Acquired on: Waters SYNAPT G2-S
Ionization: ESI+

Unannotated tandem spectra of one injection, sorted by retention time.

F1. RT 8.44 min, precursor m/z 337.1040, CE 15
	187.926 ... 100
	250.944 ... 96
	299.065 ... 85
	293.173 ... 77
	132.044 ... 54

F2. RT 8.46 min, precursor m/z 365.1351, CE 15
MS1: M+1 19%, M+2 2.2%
	365.136 ... 100
	300.362 ... 41
	304.857 ... 41
	335.254 ... 40
	182.048 ... 38
	182.065 ... 37
	360.162 ... 33
	305.957 ... 33
	278.233 ... 30
	113.006 ... 26
	236.057 ... 26
	162.997 ... 25
	299.290 ... 25
	139.114 ... 24
	179.098 ... 23
	347.253 ... 23
	358.278 ... 23
	231.741 ... 22

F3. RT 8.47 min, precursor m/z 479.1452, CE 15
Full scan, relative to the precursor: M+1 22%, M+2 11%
	397.444 ... 100
	330.866 ... 68
	339.160 ... 65
	174.080 ... 52
	173.081 ... 46
	217.081 ... 43
	348.665 ... 43
	427.299 ... 43
	310.164 ... 38
	370.662 ... 38
	463.716 ... 38
	333.204 ... 36
	444.491 ... 36
	123.931 ... 35
	260.927 ... 33
	217.046 ... 32
	182.154 ... 30
	428.212 ... 29

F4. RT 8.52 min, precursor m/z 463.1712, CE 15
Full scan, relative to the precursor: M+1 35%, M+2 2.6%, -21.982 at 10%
	126.024 ... 100
	377.701 ... 53
	287.190 ... 44
	119.087 ... 40
	341.204 ... 36
	365.860 ... 36
	162.139 ... 34
	323.275 ... 32
	224.030 ... 31
	419.723 ... 31
	416.113 ... 29
	140.958 ... 29
	231.059 ... 27
	144.934 ... 24

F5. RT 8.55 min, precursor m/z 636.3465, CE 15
	636.355 ... 100
	636.340 ... 58
	535.945 ... 34
	169.042 ... 26
	334.845 ... 21
	394.278 ... 17
	535.862 ... 17
	320.372 ... 15
	453.507 ... 15
	186.910 ... 15
	521.844 ... 14
	632.767 ... 14
	193.082 ... 14
	417.981 ... 14
	210.254 ... 13
	387.066 ... 13
	632.167 ... 13
	209.042 ... 12

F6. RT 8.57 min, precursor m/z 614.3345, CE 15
	531.389 ... 100
	614.341 ... 98
	264.804 ... 90
	404.776 ... 63
	216.921 ... 63
	537.892 ... 53
	355.150 ... 51
	368.943 ... 49
	453.791 ... 43
	595.295 ... 43
	599.284 ... 43
	320.867 ... 42
	588.482 ... 41
	300.885 ... 41
	285.878 ... 39
	442.058 ... 39
	500.985 ... 39
	133.021 ... 35

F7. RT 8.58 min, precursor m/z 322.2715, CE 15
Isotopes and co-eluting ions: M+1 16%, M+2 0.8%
	106.070 ... 100
	169.088 ... 89
	238.084 ... 68
	265.015 ... 68
	164.932 ... 61
	170.995 ... 61
	246.875 ... 58
	174.860 ... 52
	305.214 ... 50
	159.100 ... 42
	259.121 ... 39
	303.975 ... 39

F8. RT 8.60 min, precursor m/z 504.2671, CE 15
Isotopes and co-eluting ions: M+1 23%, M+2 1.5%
	504.266 ... 100
	478.718 ... 23
	482.560 ... 21
	284.132 ... 17
	118.998 ... 17
	230.255 ... 17
	111.949 ... 16
	322.801 ... 15
	393.893 ... 15
	452.172 ... 15
	190.922 ... 15
	123.999 ... 15
	385.456 ... 14
	467.806 ... 14
	189.808 ... 14
	421.653 ... 14
	326.927 ... 13
	402.886 ... 13

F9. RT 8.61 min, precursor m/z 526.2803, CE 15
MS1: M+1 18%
	526.277 ... 100
	199.133 ... 68
	426.877 ... 40
	185.053 ... 38
	442.978 ... 35
	322.959 ... 33
	312.104 ... 31
	471.521 ... 31
	128.955 ... 27
	514.968 ... 27
	388.721 ... 25
	112.052 ... 24
	310.258 ... 23
	517.200 ... 23
	311.127 ... 22
	133.087 ... 22
	222.906 ... 21
	220.901 ... 19

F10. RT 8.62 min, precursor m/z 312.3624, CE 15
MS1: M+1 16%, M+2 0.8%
	152.083 ... 100
	312.365 ... 89
	204.098 ... 77
	168.089 ... 72
	227.054 ... 57
	214.084 ... 52
	156.006 ... 47
	307.770 ... 47
	125.947 ... 42
	132.998 ... 40

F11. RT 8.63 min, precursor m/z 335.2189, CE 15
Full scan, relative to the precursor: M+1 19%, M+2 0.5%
	222.023 ... 100
	335.215 ... 97
	158.093 ... 31
	232.172 ... 31
	112.936 ... 30
	199.951 ... 29
	225.127 ... 24

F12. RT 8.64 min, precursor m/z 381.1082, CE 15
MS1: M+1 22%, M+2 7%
	203.081 ... 100
	159.106 ... 92
	303.899 ... 92
	307.870 ... 92
	192.048 ... 91
	126.023 ... 88
	165.070 ... 88
	209.174 ... 88
	304.860 ... 76
	197.047 ... 72
	325.030 ... 72
	134.019 ... 60
	190.925 ... 56

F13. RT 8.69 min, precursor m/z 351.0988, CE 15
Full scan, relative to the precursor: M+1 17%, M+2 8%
	311.197 ... 100
	172.989 ... 85
	151.054 ... 71
	115.058 ... 65
	130.078 ... 59
	292.994 ... 56
	268.176 ... 47
	167.043 ... 44
	188.112 ... 44
	189.001 ... 44
	311.128 ... 44
	121.100 ... 41

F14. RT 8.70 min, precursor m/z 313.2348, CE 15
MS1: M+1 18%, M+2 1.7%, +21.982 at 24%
	268.263 ... 100
	313.236 ... 83
	128.953 ... 74
	149.020 ... 73
	154.967 ... 54
	167.088 ... 43
	255.063 ... 43
	184.889 ... 40
	149.016 ... 32

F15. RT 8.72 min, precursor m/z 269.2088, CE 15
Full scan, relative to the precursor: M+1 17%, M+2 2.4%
	157.102 ... 100
	174.385 ... 66
	199.100 ... 52

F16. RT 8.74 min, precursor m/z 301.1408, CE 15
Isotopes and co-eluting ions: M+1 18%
	147.019 ... 100
	158.160 ... 98
	262.232 ... 85
	213.073 ... 83
	114.089 ... 81
	200.164 ... 79
	253.035 ... 79
	109.861 ... 77
	101.015 ... 77
	203.141 ... 75
	105.074 ... 71
	265.157 ... 71
	268.119 ... 69
	174.897 ... 67
	174.924 ... 62
	214.132 ... 62
	279.258 ... 62
	176.903 ... 62

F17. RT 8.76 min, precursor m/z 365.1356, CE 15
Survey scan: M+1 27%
	365.136 ... 100
	350.429 ... 92
	184.891 ... 80
	213.013 ... 69
	334.824 ... 66
	105.000 ... 61
	170.996 ... 56
	330.211 ... 53
	299.121 ... 50
	222.909 ... 47
	171.020 ... 37
	360.350 ... 37
	354.092 ... 34
	184.887 ... 34
	340.954 ... 31
	251.733 ... 29
	191.177 ... 29
	260.726 ... 27

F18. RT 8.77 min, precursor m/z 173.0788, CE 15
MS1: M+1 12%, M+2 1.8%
	130.066 ... 100
	137.096 ... 96
	158.095 ... 96
	107.075 ... 69
	144.082 ... 47
	149.037 ... 47
	118.068 ... 46
	131.051 ... 40
	161.095 ... 38

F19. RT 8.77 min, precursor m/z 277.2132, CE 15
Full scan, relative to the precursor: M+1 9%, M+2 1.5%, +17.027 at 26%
	149.023 ... 100
	201.047 ... 31
	121.026 ... 26
	175.062 ... 16
	173.051 ... 14
	128.065 ... 12
	214.007 ... 8
	150.023 ... 8
	202.052 ... 8
	170.127 ... 7
	196.061 ... 7
	212.117 ... 6
	121.113 ... 6
	150.125 ... 6
	167.990 ... 6
	231.211 ... 6
	202.046 ... 5
	150.028 ... 5

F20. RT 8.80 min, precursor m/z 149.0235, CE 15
	131.009 ... 100
	122.962 ... 84
	101.132 ... 80
	126.045 ... 70
	131.846 ... 58
	113.906 ... 54
	120.082 ... 54
	143.832 ... 46
	143.950 ... 46
	102.003 ... 42
	110.859 ... 42
	146.838 ... 42
	113.996 ... 38
	134.098 ... 38
	144.103 ... 36
	127.117 ... 35
	120.884 ... 34
	116.970 ... 32

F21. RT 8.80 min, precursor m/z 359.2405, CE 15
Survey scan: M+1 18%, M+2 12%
	359.239 ... 100
	200.037 ... 17
	319.111 ... 11
	328.114 ... 9
	279.887 ... 8
	161.082 ... 8
	260.329 ... 7
	200.094 ... 6
	322.740 ... 6
	331.346 ... 6
	214.897 ... 6
	107.087 ... 5
	203.952 ... 5
	204.197 ... 5
	320.172 ... 5
	185.111 ... 5
	291.222 ... 5
	319.185 ... 5

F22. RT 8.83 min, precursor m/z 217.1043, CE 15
	143.076 ... 100
	146.099 ... 60
	217.106 ... 57
	160.085 ... 55
	147.082 ... 55
	128.013 ... 53
	128.065 ... 42
	169.082 ... 36
	205.087 ... 32
	174.053 ... 30

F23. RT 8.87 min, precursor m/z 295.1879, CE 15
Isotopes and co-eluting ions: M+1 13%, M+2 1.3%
	240.153 ... 100
	188.019 ... 89
	177.990 ... 79
	105.038 ... 67
	166.187 ... 65
	275.227 ... 65
	282.038 ... 65
	183.140 ... 62
	207.979 ... 62
	176.132 ... 59
	221.997 ... 56
	116.020 ... 54
	267.033 ... 54
	134.868 ... 52
	177.929 ... 51
	233.154 ... 51
	104.020 ... 49
	251.893 ... 48

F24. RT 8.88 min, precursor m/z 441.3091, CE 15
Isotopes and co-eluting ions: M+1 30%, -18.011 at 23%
	441.312 ... 100
	441.305 ... 76
	123.094 ... 14
	424.301 ... 9
	238.020 ... 8
	121.102 ... 7
	243.122 ... 7
	245.876 ... 6
	299.698 ... 6
	375.657 ... 6
	358.415 ... 5
	299.671 ... 5
	242.846 ... 5
	329.208 ... 5
	396.204 ... 5
	177.092 ... 5
	129.070 ... 5
	323.912 ... 5

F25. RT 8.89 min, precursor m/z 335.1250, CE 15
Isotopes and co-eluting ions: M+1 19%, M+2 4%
	207.093 ... 100
	250.072 ... 100
	149.026 ... 96
	164.857 ... 86
	196.088 ... 83
	197.077 ... 79
	328.313 ... 79
	152.027 ... 76
	153.835 ... 72
	297.170 ... 62
	160.980 ... 55
	188.108 ... 52

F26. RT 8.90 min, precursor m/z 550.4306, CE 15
	215.087 ... 100
	184.885 ... 92
	550.430 ... 83
	418.334 ... 69
	511.297 ... 67
	234.942 ... 65
	341.729 ... 63
	539.325 ... 63
	349.182 ... 62
	117.036 ... 60
	115.095 ... 58
	424.652 ... 56
	116.984 ... 54
	143.091 ... 46
	182.916 ... 44
	438.412 ... 44
	193.073 ... 42
	119.001 ... 40

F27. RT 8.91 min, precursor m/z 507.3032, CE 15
	507.302 ... 100
	169.987 ... 58
	348.844 ... 46
	367.178 ... 36
	334.887 ... 35
	184.974 ... 34
	430.435 ... 34
	491.381 ... 30
	151.050 ... 24
	184.891 ... 23
	332.324 ... 23
	135.029 ... 22
	325.144 ... 22
	447.224 ... 22
	326.823 ... 20
	467.208 ... 20
	445.258 ... 19
	182.898 ... 19

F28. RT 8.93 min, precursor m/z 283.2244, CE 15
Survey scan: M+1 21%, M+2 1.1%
	122.837 ... 100
	175.809 ... 85
	182.236 ... 76
	222.176 ... 76
	225.823 ... 69
	266.331 ... 64
	107.088 ... 52
	136.977 ... 52
	188.932 ... 52
	277.319 ... 49
	166.140 ... 48
	197.112 ... 48
	280.219 ... 48
	135.091 ... 46
	174.130 ... 45
	207.998 ... 45
	274.701 ... 45
	197.167 ... 43

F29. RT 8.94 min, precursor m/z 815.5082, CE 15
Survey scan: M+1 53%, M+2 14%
	815.510 ... 100
	377.154 ... 4
	682.036 ... 3
	622.156 ... 3
	711.555 ... 3
	429.828 ... 3
	680.788 ... 3
	305.753 ... 3
	299.685 ... 2
	474.832 ... 2
	617.531 ... 2
	491.737 ... 2
	657.624 ... 2
	683.066 ... 2
	261.027 ... 2
	466.438 ... 2
	712.495 ... 2
	764.536 ... 2

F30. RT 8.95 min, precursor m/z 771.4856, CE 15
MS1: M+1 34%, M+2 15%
	771.486 ... 100
	232.216 ... 2
	701.077 ... 2
	450.897 ... 2
	551.308 ... 2
	351.192 ... 2
	499.729 ... 2
	722.505 ... 2
	685.368 ... 1
	282.875 ... 1
	740.459 ... 1
	585.308 ... 1
	405.225 ... 1
	541.927 ... 1
	649.449 ... 1
	191.036 ... 1
	226.953 ... 1
	452.837 ... 1
